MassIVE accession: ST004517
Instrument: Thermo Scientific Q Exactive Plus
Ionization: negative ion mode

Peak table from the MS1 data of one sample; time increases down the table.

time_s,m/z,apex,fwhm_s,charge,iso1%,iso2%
1084,362.876,3.1e5,5,1,21,77
1084,599.321,2.8e5,4,-,-,-
1084,782.543,1.9e5,4,1,43,-
1084,906.669,1.1e5,7,1,65,-
1084,138.860,1.1e5,4,-,-,-
1084,210.884,1.0e5,5,-,-,-
1085,146.924,7.2e5,7,-,-,-
1085,187.942,5.6e5,12,-,-,-
1085,194.925,4.6e5,5,-,-,-
1085,189.932,3.5e5,4,-,-,-
1085,148.919,2.7e5,6,-,-,-
1085,258.916,2.5e5,3,-,-,-
1085,90.934,2.3e5,7,-,-,-
1085,96.960,2.1e5,90,-,-,-
1085,145.942,1.6e5,5,-,-,-
1085,362.237,1.5e5,6,-,-,-
1085,340.860,9.8e4,4,-,-,-
1085,148.939,9.0e4,6,-,-,-
1086,126.881,5.9e5,6,-,-,-
1086,170.871,4.6e5,7,-,-,-
1086,172.868,3.2e5,5,-,-,-
1086,128.878,2.9e5,5,-,-,-
1086,180.900,2.9e5,11,-,-,-
1086,390.871,2.6e5,6,1,23,-
1086,136.910,1.3e5,9,-,-,-
1086,338.859,1.1e5,15,-,-,-
1086,89.926,1.0e5,8,-,-,-
1086,182.897,8.8e4,11,-,-,-
1087,158.847,3.8e5,3,-,-,-
1087,92.928,3.6e5,3,-,-,-
1087,221.903,2.1e5,4,-,-,-
1087,161.843,1.9e5,3,-,-,-
1087,299.259,1.6e5,20,-,-,-
1087,163.898,1.3e5,13,-,-,-
1087,182.900,1.1e5,4,-,-,-
1087,94.981,9.9e4,3,-,-,-
1087,170.833,8.1e4,5,-,-,-
1088,215.869,7.2e5,7,-,-,-
1088,209.834,6.2e5,3,-,-,-
1088,125.873,5.5e5,4,-,-,-
1088,217.866,4.9e5,7,-,-,-
1088,127.870,3.3e5,4,-,-,-
1088,257.819,2.4e5,3,-,-,-
1088,163.847,1.9e5,3,-,-,-
1088,161.850,1.7e5,3,-,-,-
1088,166.833,1.2e5,3,-,-,-
1088,203.845,1.2e5,3,-,-,-
1088,169.834,9.2e4,3,-,-,-
1088,167.837,8.0e4,4,-,-,-
1088,219.863,7.1e4,6,-,-,-
1089,165.892,2.0e5,7,-,-,-
1089,254.880,1.8e5,9,-,-,-
1089,167.889,1.3e5,8,-,-,-
1089,256.877,1.1e5,8,-,-,-
1089,187.861,5.2e5,6,1,3,60
1089,141.868,9.4e4,8,-,-,-
1090,101.981,3.7e5,13,-,-,-
1090,129.976,2.6e5,44,-,-,-
1090,197.890,1.3e5,13,-,-,-
1091,168.987,1.7e5,18,-,-,-
1091,197.963,1.6e5,6,-,-,-
1093,146.939,7.9e5,21,1,2,-
1093,225.898,2.1e5,18,-,-,-
1093,102.949,1.5e5,21,-,-,-
1093,227.895,7.2e4,16,-,-,-
1094,206.973,3.1e5,21,-,-,-
1094,185.950,1.0e5,15,-,-,-
1094,188.933,7.8e4,19,-,-,-
1094,336.859,7.1e4,14,-,-,-
1094,117.929,3.4e5,22,1,8,-
1095,114.934,1.4e5,23,-,-,-
1095,264.909,8.5e4,15,-,-,-
1095,118.927,8.4e4,22,-,-,-
1095,217.989,8.1e4,19,-,-,-
1095,89.025,7.9e5,11,-,-,-
1095,99.926,2.2e5,19,-,-,-
1095,128.035,1.3e5,112,-,-,-
1095,212.937,9.4e4,16,-,-,-
1098,89.024,9.2e5,4,-,-,-
1102,146.966,8.9e5,2,-,-,-
1122,130.087,9.4e4,74,-,-,-
1130,117.019,1.7e5,72,-,-,-
1130,87.009,1.3e5,47,-,-,-
1133,116.929,5.5e5,2,-,-,-
1133,146.966,7.6e5,2,-,-,-
1133,91.004,1.4e5,70,-,-,-
1135,116.929,5.5e5,4,-,-,-
1142,112.986,8.7e5,24,-,-,-
1153,146.966,5.4e5,13,-,-,-
1155,96.970,2.5e5,97,-,-,-
1155,121.030,1.9e5,81,-,-,-
1158,88.988,1.6e5,13,-,-,-
1158,87.009,1.4e5,26,-,-,-
1159,116.929,3.7e5,6,-,-,-
1161,88.988,1.7e5,4,-,-,-
1162,117.019,1.6e5,14,-,-,-
1165,146.966,4.5e5,6,-,-,-
1166,116.929,3.3e5,4,-,-,-
1170,116.928,3.3e5,2,-,-,-
1170,87.009,1.4e5,7,-,-,-
1174,87.009,1.4e5,4,-,-,-
1180,117.019,1.6e5,11,-,-,-
1183,116.929,2.7e5,13,-,-,-
1185,87.009,1.5e5,15,-,-,-
1191,117.019,1.6e5,7,-,-,-
1194,87.009,1.5e5,4,-,-,-
1195,117.019,1.5e5,2,-,-,-
